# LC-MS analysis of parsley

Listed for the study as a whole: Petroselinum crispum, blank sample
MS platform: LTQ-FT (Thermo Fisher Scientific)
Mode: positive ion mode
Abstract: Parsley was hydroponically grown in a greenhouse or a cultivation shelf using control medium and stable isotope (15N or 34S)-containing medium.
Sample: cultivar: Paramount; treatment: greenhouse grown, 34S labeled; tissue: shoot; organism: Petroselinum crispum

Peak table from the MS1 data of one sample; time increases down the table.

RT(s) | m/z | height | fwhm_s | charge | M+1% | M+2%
3371 | 821.2470 | 7.0e4 | 19 | - | - | -
3371 | 309.0969 | 4.3e4 | 14 | - | - | -
3376 | 418.2070 | 7.7e4 | 22 | 1 | 20 | -
3376 | 194.1174 | 3.9e4 | 28 | - | - | -
3376 | 496.3128 | 3.0e4 | 18 | 2 | 46 | -
3376 | 490.2388 | 1.5e4 | 36 | - | - | -
3380 | 1169.4273 | 1.7e5 | 18 | 1 | 54 | 24
3380 | 631.2760 | 3.2e4 | 14 | - | - | -
3380 | 801.2245 | 2.4e4 | 14 | - | - | -
3382 | 831.2325 | 8.1e4 | 20 | 1 | 38 | -
3382 | 518.3264 | 2.3e4 | 15 | - | - | -
3385 | 1105.2833 | 3.7e4 | 20 | - | - | -
3385 | 586.2597 | 2.7e4 | 14 | - | - | -
3389 | 356.5700 | 3.1e4 | 20 | - | - | -
3389 | 633.2547 | 2.7e4 | 11 | - | - | -
3389 | 398.2749 | 2.4e4 | 17 | - | - | -
3389 | 733.2658 | 1.9e4 | 11 | - | - | -
3389 | 392.2877 | 1.6e4 | 34 | - | - | -
3391 | 671.1052 | 5.5e4 | 26 | - | - | -
3391 | 749.2661 | 3.8e4 | 11 | - | - | -
3391 | 348.5829 | 3.4e4 | 18 | - | - | -
3394 | 644.1468 | 1.3e5 | 23 | 2 | 63 | -
3394 | 1255.3531 | 3.8e4 | 10 | - | - | -
3394 | 944.2540 | 3.1e4 | 14 | - | - | -
3394 | 643.6483 | 2.3e4 | 10 | - | - | -
3394 | 659.1586 | 1.9e4 | 18 | - | - | -
3394 | 711.1266 | 1.8e4 | 18 | - | - | -
3396 | 639.1699 | 1.2e5 | 25 | 1 | 30 | -
3396 | 636.6634 | 4.4e4 | 18 | - | - | -
3396 | 1256.3318 | 2.6e4 | 14 | - | - | -
3396 | 629.1630 | 1.6e4 | 12 | - | - | -
3398 | 655.1421 | 1.2e5 | 25 | 1 | 26 | -
3398 | 952.7354 | 4.7e4 | 14 | - | - | -
3398 | 1357.4075 | 4.7e4 | 14 | - | - | -
3398 | 289.0919 | 4.6e4 | 17 | - | - | -
3398 | 887.2562 | 4.5e4 | 15 | - | - | -
3398 | 1260.3329 | 2.5e4 | 12 | 2 | 156 | -
3398 | 453.0627 | 1.7e4 | 25 | - | - | -
3400 | 678.3060 | 1.7e5 | 14 | 1 | 43 | -
3400 | 271.0813 | 1.5e5 | 22 | 1 | 11 | -
